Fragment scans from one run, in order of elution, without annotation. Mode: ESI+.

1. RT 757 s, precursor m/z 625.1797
MZ:
93.068; 215.998; 221.089; 225.041; 248.109; 284.107; 284.828; 315.084; 339.950; 361.031; 369.099; 371.083; 371.101; 513.060; 546.849; 607.245; 622.268; 625.181
RelativeIntensity:
10; 10; 10; 9; 10; 9; 9; 10; 10; 11; 10; 10; 9; 9; 9; 10; 13; 100

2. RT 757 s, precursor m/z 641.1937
MZ:
149.046; 225.044; 239.090; 248.983; 266.992; 283.029; 285.010; 286.010; 299.061; 300.060; 355.068; 356.073; 357.065; 358.059; 403.968; 418.993; 577.127; 579.114
RelativeIntensity:
8; 6; 18; 6; 10; 7; 14; 9; 41; 13; 100; 26; 30; 8; 13; 7; 16; 11

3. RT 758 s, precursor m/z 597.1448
MZ:
137.103; 209.017; 223.064; 225.059; 297.082; 298.072; 299.060; 300.066; 355.058; 356.071; 357.081; 373.086; 399.231; 462.321; 507.120; 577.155; 595.128; 597.145
RelativeIntensity:
2; 5; 4; 2; 6; 3; 7; 4; 4; 3; 2; 8; 2; 2; 2; 3; 3; 100

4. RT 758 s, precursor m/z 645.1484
MZ:
239.090; 241.096; 281.044; 285.011; 287.022; 299.060; 300.060; 301.057; 355.066; 356.068; 357.069; 358.073; 359.076; 483.122; 579.136; 617.119; 619.114; 645.148
RelativeIntensity:
8; 5; 6; 21; 5; 11; 8; 7; 19; 17; 29; 12; 4; 5; 5; 16; 7; 100

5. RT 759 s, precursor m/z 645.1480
MZ:
75.044; 150.048; 208.906; 283.022; 355.076; 356.061; 357.069; 358.062; 375.082; 376.083; 451.707; 477.814; 479.945; 521.415; 579.128; 600.993; 643.147; 645.151
RelativeIntensity:
8; 7; 7; 8; 16; 10; 17; 9; 10; 9; 8; 12; 8; 7; 9; 7; 10; 100

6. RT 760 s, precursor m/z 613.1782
MZ:
209.026; 225.039; 227.042; 277.113; 279.106; 297.075; 355.072; 356.069; 358.086; 372.096; 373.094; 418.988; 444.286; 610.164; 611.207; 611.385; 611.417; 613.175
RelativeIntensity:
7; 6; 14; 12; 7; 8; 12; 7; 5; 5; 11; 7; 7; 6; 12; 8; 5; 100

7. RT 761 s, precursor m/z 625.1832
MZ:
107.966; 123.080; 173.986; 190.997; 265.100; 274.023; 298.964; 302.068; 344.977; 346.956; 355.065; 356.073; 369.097; 505.118; 592.152; 596.177; 622.228; 625.183
RelativeIntensity:
8; 10; 15; 8; 9; 8; 8; 15; 8; 8; 12; 11; 11; 10; 9; 11; 8; 100

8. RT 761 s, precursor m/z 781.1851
MZ:
111.120; 167.055; 225.045; 283.030; 299.056; 300.063; 301.059; 372.094; 373.104; 374.097; 431.091; 447.120; 653.480; 779.210; 779.257; 779.372; 779.472; 781.189
RelativeIntensity:
3; 3; 3; 4; 9; 5; 6; 4; 6; 4; 5; 3; 6; 5; 4; 3; 4; 100

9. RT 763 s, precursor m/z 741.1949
MZ:
149.044; 167.054; 225.042; 239.093; 281.050; 285.008; 299.061; 300.061; 301.061; 344.975; 355.068; 359.028; 415.037; 416.035; 429.089; 430.089; 503.106; 504.108
RelativeIntensity:
23; 37; 26; 30; 24; 16; 100; 25; 23; 21; 26; 32; 18; 14; 32; 10; 41; 17

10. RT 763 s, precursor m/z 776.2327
MZ:
207.033; 223.063; 225.042; 267.000; 281.050; 283.030; 285.009; 297.080; 299.060; 300.064; 355.070; 356.071; 359.028; 371.102; 372.103; 373.100; 445.119; 446.121
RelativeIntensity:
22; 56; 62; 29; 19; 21; 65; 33; 91; 23; 100; 27; 56; 92; 32; 25; 39; 26

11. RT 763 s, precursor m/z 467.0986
MZ:
119.053; 187.008; 191.996; 224.063; 225.023; 225.059; 251.089; 255.017; 267.003; 284.822; 299.059; 345.912; 362.052; 364.039; 431.095; 441.301; 447.129; 467.102
RelativeIntensity:
1; 3; 2; 1; 2; 2; 2; 2; 2; 1; 2; 2; 2; 2; 1; 2; 2; 100

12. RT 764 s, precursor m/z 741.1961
MZ:
149.044; 167.054; 225.042; 239.094; 281.050; 285.009; 299.062; 300.061; 301.060; 344.977; 355.070; 359.028; 415.037; 429.089; 430.091; 503.108; 504.109; 505.102
RelativeIntensity:
19; 27; 24; 29; 18; 12; 100; 24; 16; 16; 18; 37; 14; 23; 8; 33; 19; 10

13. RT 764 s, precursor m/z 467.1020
MZ:
169.046; 198.975; 226.047; 259.110; 293.183; 298.225; 323.274; 342.019; 352.801; 359.030; 402.999; 431.090; 447.114; 451.393; 467.100
RelativeIntensity:
2; 1; 2; 1; 1; 2; 2; 2; 3; 5; 2; 1; 2; 1; 100

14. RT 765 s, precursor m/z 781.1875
MZ:
223.062; 225.043; 297.082; 299.064; 300.060; 355.071; 356.069; 357.070; 359.030; 371.102; 372.100; 373.101; 430.089; 445.121; 446.128; 447.122; 504.110; 781.187
RelativeIntensity:
4; 3; 3; 4; 3; 5; 3; 2; 2; 7; 6; 5; 2; 3; 2; 3; 2; 100

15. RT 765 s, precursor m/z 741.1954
MZ:
149.044; 167.056; 225.043; 239.091; 267.001; 281.049; 285.009; 299.061; 300.060; 301.060; 341.016; 344.979; 355.071; 359.030; 360.027; 415.035; 429.088; 503.107
RelativeIntensity:
22; 33; 21; 23; 10; 21; 13; 100; 16; 14; 9; 10; 17; 26; 10; 19; 14; 21

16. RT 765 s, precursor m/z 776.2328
MZ:
223.063; 225.043; 285.011; 297.083; 299.062; 300.063; 355.067; 356.070; 357.072; 359.027; 371.100; 372.099; 373.101; 429.089; 445.118; 446.117; 447.116; 503.108
RelativeIntensity:
44; 45; 25; 18; 73; 28; 62; 22; 16; 29; 100; 30; 18; 29; 41; 16; 22; 18

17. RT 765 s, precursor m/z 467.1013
MZ:
111.071; 153.987; 215.995; 227.036; 424.259; 463.270; 467.100
RelativeIntensity:
3; 3; 3; 4; 4; 2; 100

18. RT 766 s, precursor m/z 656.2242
MZ:
149.045; 167.060; 223.062; 225.039; 227.021; 239.089; 251.094; 268.980; 270.976; 285.007; 297.078; 299.059; 300.061; 355.067; 356.072; 371.098; 372.104; 445.120
RelativeIntensity:
19; 19; 17; 36; 17; 15; 26; 16; 17; 50; 19; 53; 24; 100; 21; 70; 27; 16

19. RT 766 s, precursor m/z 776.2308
MZ:
167.053; 223.066; 225.043; 226.038; 281.048; 299.056; 300.059; 301.066; 355.070; 359.023; 369.438; 371.102; 372.101; 429.080; 431.096; 446.123; 447.111; 503.115
RelativeIntensity:
20; 27; 57; 20; 26; 66; 52; 18; 69; 16; 17; 100; 58; 33; 27; 36; 25; 27

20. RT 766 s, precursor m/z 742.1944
MZ:
149.042; 168.058; 205.010; 225.048; 239.094; 281.048; 299.061; 300.062; 344.974; 346.967; 359.033; 360.030; 415.035; 429.088; 430.087; 503.112; 505.106; 737.292
RelativeIntensity:
21; 14; 11; 28; 20; 15; 100; 43; 19; 12; 21; 11; 27; 21; 14; 27; 25; 12

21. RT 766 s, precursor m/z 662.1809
MZ:
119.084; 214.161; 217.107; 225.060; 227.045; 239.093; 268.290; 283.032; 301.055; 349.808; 350.801; 357.063; 359.018; 371.089; 373.103; 547.052; 614.897; 662.177
RelativeIntensity:
14; 17; 18; 14; 14; 16; 17; 13; 28; 16; 13; 25; 19; 18; 13; 15; 18; 100

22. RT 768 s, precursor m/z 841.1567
MZ:
91.054; 167.053; 223.067; 285.007; 299.061; 300.062; 355.071; 356.057; 357.059; 371.104; 372.095; 373.106; 421.000; 459.950; 508.093; 550.023; 839.177; 841.159
RelativeIntensity:
2; 2; 4; 3; 4; 3; 3; 2; 3; 7; 3; 5; 3; 2; 2; 2; 26; 100

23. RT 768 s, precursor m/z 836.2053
MZ:
149.047; 207.031; 223.060; 225.045; 227.036; 281.052; 285.014; 299.066; 300.063; 355.074; 356.072; 359.031; 371.102; 372.102; 418.994; 579.110; 834.217; 836.216
RelativeIntensity:
53; 29; 67; 90; 35; 34; 35; 61; 78; 69; 46; 45; 100; 51; 49; 39; 34; 42

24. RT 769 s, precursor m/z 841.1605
MZ:
149.044; 207.031; 225.045; 227.025; 301.062; 326.814; 361.022; 371.099; 373.090; 412.767; 419.995; 420.993; 485.954; 564.080; 655.109; 838.607; 839.176; 841.159
RelativeIntensity:
4; 6; 6; 5; 8; 5; 5; 13; 6; 5; 7; 6; 5; 7; 8; 5; 38; 100

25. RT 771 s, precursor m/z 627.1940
MZ:
190.899; 210.019; 225.039; 226.045; 227.041; 228.036; 291.125; 292.129; 293.124; 357.062; 371.103; 373.101; 374.106; 447.119; 612.468; 624.235; 625.232; 627.193
RelativeIntensity:
2; 1; 6; 3; 5; 2; 1; 4; 5; 2; 2; 5; 1; 2; 1; 2; 6; 100

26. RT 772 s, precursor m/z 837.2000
MZ:
167.054; 207.033; 223.062; 225.040; 285.013; 299.059; 355.068; 356.074; 371.098; 373.082; 460.956; 489.061; 505.094; 563.070; 579.111; 581.105; 729.148; 834.216
RelativeIntensity:
35; 32; 52; 50; 28; 33; 42; 34; 100; 23; 21; 30; 38; 21; 50; 25; 25; 40

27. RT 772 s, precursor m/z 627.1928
MZ:
207.032; 225.040; 226.047; 227.043; 228.021; 285.005; 291.124; 292.125; 293.125; 300.058; 301.057; 357.065; 372.101; 373.097; 447.108; 625.183; 625.232; 627.192
RelativeIntensity:
2; 6; 2; 2; 1; 1; 4; 2; 4; 2; 3; 2; 5; 4; 1; 1; 4; 100

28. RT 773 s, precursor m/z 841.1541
MZ:
149.040; 225.042; 229.042; 266.998; 299.062; 344.973; 359.030; 362.171; 402.944; 404.948; 417.038; 420.987; 476.002; 489.070; 580.120; 839.098; 839.178; 841.152
RelativeIntensity:
5; 9; 4; 5; 8; 7; 7; 4; 4; 4; 6; 5; 7; 5; 5; 4; 19; 100

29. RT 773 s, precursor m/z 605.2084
MZ:
149.048; 207.030; 209.011; 225.042; 227.030; 285.007; 288.109; 291.121; 299.067; 335.908; 355.086; 359.025; 371.098; 373.073; 387.239; 429.094; 602.533; 602.715
RelativeIntensity:
16; 12; 10; 100; 17; 17; 10; 24; 26; 8; 8; 21; 10; 11; 9; 16; 12; 10

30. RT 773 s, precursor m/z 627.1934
MZ:
125.134; 190.899; 225.045; 227.038; 271.171; 284.813; 291.125; 293.123; 299.055; 300.070; 301.072; 371.103; 373.099; 448.128; 624.254; 625.221; 625.247; 627.194
RelativeIntensity:
3; 4; 7; 4; 3; 4; 9; 3; 6; 3; 5; 4; 6; 3; 3; 5; 5; 100

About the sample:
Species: Citrus sinensis
Acquired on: maXis 4G
Preparation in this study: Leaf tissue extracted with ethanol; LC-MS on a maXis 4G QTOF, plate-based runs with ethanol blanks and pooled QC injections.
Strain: Valencia orange
Extract: ethanol
Material: leaf
Dataset: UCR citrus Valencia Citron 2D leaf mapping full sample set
